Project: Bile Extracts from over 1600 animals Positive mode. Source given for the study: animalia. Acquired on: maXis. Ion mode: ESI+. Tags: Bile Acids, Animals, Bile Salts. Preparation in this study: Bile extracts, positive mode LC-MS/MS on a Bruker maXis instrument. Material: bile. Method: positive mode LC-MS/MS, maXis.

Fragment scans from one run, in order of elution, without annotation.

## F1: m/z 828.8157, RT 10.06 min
158.965[27] 200.949[10] 216.923[61] 218.918[12] 226.950[100] 294.946[10] 352.895[22] 362.925[8] 420.880[20] 488.851[6]

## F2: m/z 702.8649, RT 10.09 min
158.965[31] 204.059[3] 207.055[3] 216.918[8] 226.948[100] 227.954[3] 294.940[9] 334.944[3] 362.931[12] 437.185[3]

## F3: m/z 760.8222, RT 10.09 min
135.003[6] 158.965[12] 184.073[7] 200.948[8] 216.920[47] 218.915[16] 226.951[100] 294.934[11] 352.893[20] 354.886[9]

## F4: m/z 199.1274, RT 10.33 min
95.065[6] 153.054[16] 155.028[8] 169.043[9] 169.083[37] 170.082[6] 181.115[100] 182.115[17] 183.122[6]

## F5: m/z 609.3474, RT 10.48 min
135.000[17] 200.954[86] 226.928[8] 226.957[14] 266.954[9] 270.971[14] 283.225[8] 283.256[29] 607.360[9] 609.343[100]

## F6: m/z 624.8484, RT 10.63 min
158.963[39] 216.922[45] 218.923[18] 226.951[67] 477.998[10] 540.017[9] 558.022[10] 621.937[17] 622.032[100] 623.027[17]

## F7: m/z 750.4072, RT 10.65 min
693.352[3] 709.171[2] 709.379[100] 710.384[48] 711.378[51] 712.381[16] 713.391[3]

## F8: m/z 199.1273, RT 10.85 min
153.050[8] 153.090[6] 154.054[12] 154.167[5] 161.051[8] 169.043[12] 169.078[28] 181.117[100] 182.118[14] 183.108[6]

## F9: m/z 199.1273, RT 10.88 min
153.019[6] 153.053[11] 154.061[9] 169.038[6] 169.080[21] 170.099[5] 173.012[7] 181.117[100] 182.121[12] 183.105[12]

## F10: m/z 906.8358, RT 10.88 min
158.964[11] 200.953[5] 226.900[7] 226.951[100] 294.944[12] 359.018[5] 362.927[51] 430.844[5] 430.918[34] 498.896[23]

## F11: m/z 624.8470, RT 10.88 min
158.961[10] 216.923[23] 218.925[6] 226.953[27] 475.994[7] 477.987[10] 539.998[8] 621.931[10] 622.029[100] 623.022[29]

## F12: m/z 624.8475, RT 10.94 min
158.964[22] 216.923[29] 218.917[14] 226.952[46] 478.000[11] 540.010[35] 558.006[7] 621.949[10] 622.027[100] 623.031[20]

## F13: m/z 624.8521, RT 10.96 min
158.966[23] 216.924[27] 218.912[8] 226.953[37] 478.000[8] 540.012[24] 621.953[13] 622.032[100] 623.016[12] 623.054[14]

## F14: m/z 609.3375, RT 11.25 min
135.004[23] 158.963[11] 200.952[45] 204.065[9] 226.936[11] 268.992[8] 270.975[21] 283.266[20] 284.266[11] 609.334[100]

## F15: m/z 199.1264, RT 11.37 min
137.050[6] 146.075[4] 153.053[7] 169.039[12] 169.077[10] 170.074[8] 170.098[6] 171.054[5] 181.117[100] 182.116[17]

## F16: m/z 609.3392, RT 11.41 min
135.002[34] 158.966[18] 200.952[68] 204.058[14] 226.952[14] 270.976[26] 283.260[18] 284.258[13] 336.914[13] 609.339[100]

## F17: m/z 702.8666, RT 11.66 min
158.965[26] 226.951[100] 227.955[5] 294.932[11] 362.917[4] 430.901[4]

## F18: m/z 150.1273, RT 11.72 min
96.080[70] 98.079[66] 106.069[26] 107.057[63] 107.074[90] 111.087[40] 122.094[100] 123.101[33] 125.107[47] 135.091[31]

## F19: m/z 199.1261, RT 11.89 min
98.063[7] 137.047[7] 153.051[10] 169.075[13] 170.085[7] 171.071[13] 173.039[7] 181.069[8] 181.113[100] 182.118[19]

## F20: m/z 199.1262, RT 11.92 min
138.053[5] 153.046[10] 153.079[5] 169.060[12] 169.080[10] 173.034[7] 181.112[100] 182.095[9] 182.119[19] 185.123[5]

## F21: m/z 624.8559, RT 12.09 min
158.964[33] 200.952[9] 216.926[43] 218.918[17] 226.922[12] 226.955[61] 477.988[12] 540.011[18] 622.030[100] 623.037[30]

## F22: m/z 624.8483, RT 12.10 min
158.965[24] 216.923[37] 218.920[11] 226.951[52] 455.991[7] 477.985[8] 540.009[14] 558.027[10] 622.029[100] 623.045[18]

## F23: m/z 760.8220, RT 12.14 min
158.963[36] 184.075[98] 185.075[12] 200.958[12] 216.922[80] 218.926[18] 226.949[100] 270.976[10] 352.891[17] 420.888[12]

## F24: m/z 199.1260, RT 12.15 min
148.978[17] 150.974[7] 153.049[7] 153.083[5] 154.054[5] 169.044[11] 169.079[26] 181.073[6] 181.115[100] 182.118[18]

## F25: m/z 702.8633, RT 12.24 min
158.962[19] 226.950[100] 227.955[3] 294.935[4] 362.923[12] 430.912[6]

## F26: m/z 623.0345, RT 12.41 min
331.956[12] 393.973[22] 415.972[12] 455.988[21] 475.995[23] 477.987[37] 540.006[100] 541.008[12] 558.015[27] 623.032[86]

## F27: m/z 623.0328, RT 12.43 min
331.954[14] 393.968[19] 413.976[17] 415.970[18] 455.983[22] 475.996[25] 477.988[43] 540.006[100] 558.020[35] 623.032[77]

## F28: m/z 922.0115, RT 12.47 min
236.893[3] 301.091[4] 301.134[11] 302.146[5] 422.751[3] 442.935[3] 622.051[3] 790.023[7] 888.824[4] 922.016[100]

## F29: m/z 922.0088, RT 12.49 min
133.940[2] 301.137[12] 302.151[4] 677.984[3] 705.983[3] 778.709[2] 789.986[3] 808.024[2] 814.298[2] 922.010[100]

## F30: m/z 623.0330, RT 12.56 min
331.952[13] 393.968[24] 413.978[17] 415.972[13] 455.986[19] 475.996[26] 477.991[44] 540.007[100] 558.016[37] 623.033[93]

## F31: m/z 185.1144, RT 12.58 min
97.968[41] 113.963[57] 116.972[31] 118.942[14] 118.966[18] 131.974[100] 148.964[55] 150.957[20] 154.968[19] 159.965[16]

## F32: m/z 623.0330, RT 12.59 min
331.952[13] 393.970[24] 413.977[16] 415.971[15] 455.986[19] 475.994[24] 477.989[40] 540.006[100] 558.017[32] 623.031[84]

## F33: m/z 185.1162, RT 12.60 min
97.968[79] 113.964[75] 114.955[20] 116.971[71] 131.974[100] 136.954[39] 148.974[75] 150.957[35] 154.962[23] 159.972[23]

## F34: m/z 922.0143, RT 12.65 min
301.146[12] 302.137[1] 427.953[1] 565.930[2] 622.021[3] 677.975[2] 721.919[1] 789.969[2] 790.031[2] 922.016[100]

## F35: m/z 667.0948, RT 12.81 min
413.973[3] 415.964[2] 477.974[4] 540.007[10] 558.015[3] 621.864[2] 622.031[100] 622.998[7] 623.037[14] 623.975[2]

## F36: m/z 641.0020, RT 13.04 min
293.023[32] 454.274[29] 464.792[36] 541.005[30] 602.023[100] 603.039[30]

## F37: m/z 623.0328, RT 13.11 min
331.951[13] 393.969[22] 413.977[15] 415.972[17] 455.986[20] 475.993[24] 477.989[40] 540.005[100] 558.017[36] 623.033[95]

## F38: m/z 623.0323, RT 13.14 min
331.953[14] 393.970[25] 413.975[15] 415.972[16] 455.986[20] 475.993[23] 477.990[40] 540.006[100] 558.018[39] 623.033[85]

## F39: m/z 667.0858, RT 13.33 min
331.940[2] 540.006[11] 558.032[4] 622.031[100] 622.968[2] 623.031[11] 624.038[3]

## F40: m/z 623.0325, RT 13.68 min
331.954[13] 393.969[25] 413.977[14] 415.972[14] 455.988[20] 475.994[22] 477.989[40] 540.006[100] 558.018[35] 623.032[92]

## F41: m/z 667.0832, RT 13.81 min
413.973[2] 476.006[3] 477.994[3] 540.009[10] 557.987[4] 558.026[5] 622.028[100] 623.033[16] 623.994[2]

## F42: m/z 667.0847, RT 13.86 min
416.946[3] 477.948[2] 477.986[4] 539.997[11] 557.988[3] 558.022[4] 621.893[5] 622.030[100] 623.039[14] 624.032[3]
